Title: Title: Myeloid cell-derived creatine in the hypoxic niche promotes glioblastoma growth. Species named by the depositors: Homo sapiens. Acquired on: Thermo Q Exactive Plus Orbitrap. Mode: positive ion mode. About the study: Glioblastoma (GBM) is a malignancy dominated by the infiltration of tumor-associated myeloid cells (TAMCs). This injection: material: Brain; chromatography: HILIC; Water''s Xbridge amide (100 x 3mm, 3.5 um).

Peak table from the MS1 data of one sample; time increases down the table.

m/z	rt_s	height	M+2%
66.0340	712	6.5e4	-
210.0873	712	5.9e4	-
350.1566	712	5.9e4	-
208.1624	712	5.9e4	-
263.1600	714	1.6e6	-
246.1560	714	5.3e5	-
388.2299	714	5.3e5	-
261.1808	714	3.5e5	-
170.1287	714	2.4e5	-
395.1951	714	2.1e5	-
276.1664	714	2.0e5	-
262.1510	714	2.0e5	-
305.1815	714	1.7e5	-
301.1868	714	1.6e5	-
289.1617	714	1.5e5	-
324.1581	714	1.4e5	-
333.1877	714	1.3e5	-
286.0434	714	1.3e5	-
228.1110	714	1.3e5	-
305.1089	714	1.2e5	-
412.1686	714	1.2e5	-
277.1045	714	1.2e5	-
428.1421	714	9.1e4	-
419.1770	714	8.1e4	-
155.1542	714	5.8e4	-
231.1337	714	5.4e4	-
123.0552	716	1.2e6	-
328.1500	716	9.5e5	-
390.1867	716	7.5e5	-
343.2336	716	2.8e5	-
376.1709	716	2.1e5	-
270.0695	716	1.7e5	-
228.0978	716	1.4e5	-
244.1906	716	7.7e4	-
237.9788	716	7.4e4	-
399.1616	716	6.4e4	-
120.0905	716	5.6e4	-
306.1656	716	5.3e4	-
248.0876	718	1.6e6	-
158.9220	718	8.4e5	-
142.9480	718	6.5e5	-
221.0766	718	5.7e5	-
302.1344	718	5.2e5	-
375.2235	718	3.8e5	-
293.1342	718	2.8e5	-
183.9745	718	2.6e5	-
207.6391	718	2.4e5	-
278.8806	718	2.3e5	-
238.0920	718	1.9e5	-
414.2706	718	1.6e5	-
544.2612	718	1.1e5	-
305.1705	718	1.1e5	-
230.0771	718	9.4e4	-
123.0916	718	9.3e4	-
488.2826	718	8.1e4	-
231.0263	718	7.0e4	-
185.0920	718	6.6e4	-
160.9200	718	5.9e4	-
253.0085	718	5.6e4	-
356.2472	720	4.1e5	-
279.1185	720	3.5e5	-
240.9248	720	3.1e5	-
359.1557	720	2.5e5	-
288.0937	720	2.1e5	-
362.1553	720	1.7e5	-
321.1303	720	9.7e4	-
176.0917	720	8.1e4	-
128.0818	720	7.6e4	-
250.0923	720	7.1e4	-
144.0808	720	5.4e4	-
74.0600	722	2.2e6	-
231.0975	722	1.2e6	-
761.8944	722	5.4e5	-
256.8987	722	4.1e5	-
300.0588	722	1.6e5	-
367.2081	722	1.2e5	-
248.1128	722	8.9e4	-
336.3104	722	8.8e4	-
236.1128	722	8.5e4	-
264.1190	722	6.9e4	-
103.0866	722	6.9e4	-
92.0591	722	6.5e4	-
284.0852	724	2.4e5	-
194.0659	724	1.7e5	-
446.2353	724	1.3e5	-
354.8754	724	1.3e5	-
373.1715	724	1.2e5	-
476.2708	724	7.9e4	-
155.0814	724	7.4e4	-
257.9326	726	1.3e5	-
460.8240	726	8.6e4	-
206.0659	726	6.9e4	-
120.0557	726	6.5e4	-
137.0709	726	5.3e4	-
359.0586	726	5.1e4	-
144.9821	728	1.0e6	-
288.1189	728	3.5e5	-
332.1449	728	2.9e5	-
303.1660	728	2.0e5	-
98.9840	728	1.9e5	-
222.0971	728	1.8e5	-
264.1441	728	1.3e5	-
476.7981	728	1.2e5	-
414.8966	728	1.2e5	-
192.0865	728	1.1e5	-
589.2817	728	7.7e4	-
156.1019	728	7.5e4	-
394.1271	728	7.2e4	-
476.3059	728	6.9e4	-
170.0811	728	6.2e4	-
263.1237	728	5.8e4	-
332.8935	728	5.5e4	-
280.9640	730	1.1e6	-
433.8866	730	6.3e5	-
315.1521	730	5.2e5	-
297.9905	730	3.9e5	-
438.8421	730	3.3e5	-
218.0770	730	3.1e5	-
178.0709	730	3.1e5	-
454.8159	730	2.9e5	-
353.9203	730	2.6e5	-
196.9610	730	2.3e5	-
208.0815	730	2.0e5	-
271.1036	730	1.4e5	-
282.1183	730	1.3e5	-
236.0876	730	1.2e5	-
531.8637	730	1.0e5	-
294.9376	730	9.9e4	-
430.8607	730	9.8e4	-
190.0709	730	9.7e4	-
164.0552	730	9.3e4	-
245.1243	730	9.2e4	-
335.1920	730	8.5e4	-
232.1178	730	6.6e4	-
629.8387	730	6.1e4	-
514.8370	730	5.6e4	-
140.0705	730	5.3e4	-
317.1932	730	5.0e4	-
416.8600	732	5.4e5	-
336.8938	732	2.8e5	-
190.9572	732	2.3e5	-
409.9410	732	1.6e5	-
311.9642	732	1.6e5	-
220.0815	732	1.6e5	-
373.9111	732	1.3e5	-
114.0704	732	1.2e5	-
213.9875	732	1.1e5	-
703.8701	732	8.6e4	-
158.9125	732	7.6e4	-
490.8912	732	7.5e4	-
180.1018	732	6.3e4	-
144.9821	734	1.1e6	-
352.1000	734	3.9e5	-
116.0107	734	2.9e5	-
188.9576	734	2.0e5	-
140.0106	734	1.9e5	-
126.0549	734	1.8e5	-
507.9184	734	1.8e5	-
392.9145	734	1.6e5	-
111.0916	734	1.5e5	-
181.0971	734	1.5e5	-
605.8949	734	1.5e5	-
257.6528	734	1.4e5	-
280.1025	734	1.0e5	-
563.2286	734	8.0e4	-
514.2981	734	7.9e4	-
174.1125	734	7.7e4	-
801.8453	734	7.5e4	-
237.1441	734	6.6e4	-
419.0765	734	6.2e4	-
588.8676	734	6.0e4	-
378.9405	734	5.4e4	-
357.0554	736	9.4e5	-
373.0293	736	6.3e5	13
132.0967	736	2.4e5	-
274.0781	736	1.9e5	-
200.9978	736	1.4e5	-
114.0621	736	1.2e5	-
186.0760	736	1.2e5	-
241.1159	736	1.1e5	-
539.1485	736	1.1e5	-
266.0870	736	1.0e5	-
142.0499	736	8.8e4	-
166.0789	736	8.7e4	-
116.0664	736	8.3e4	-
257.0896	736	7.9e4	-
201.1233	736	7.8e4	-
118.0817	736	7.3e4	-
129.0740	736	7.3e4	-
281.9634	736	7.0e4	-
256.2633	736	5.5e4	-
173.0921	736	5.4e4	-
187.0713	738	2.4e5	-
319.1972	738	2.3e5	-
261.1555	738	1.5e5	-
114.0550	738	1.3e5	-
218.0244	738	8.6e4	-
167.0822	738	6.3e4	-
146.9803	740	4.8e5	-
227.0637	740	4.2e5	-
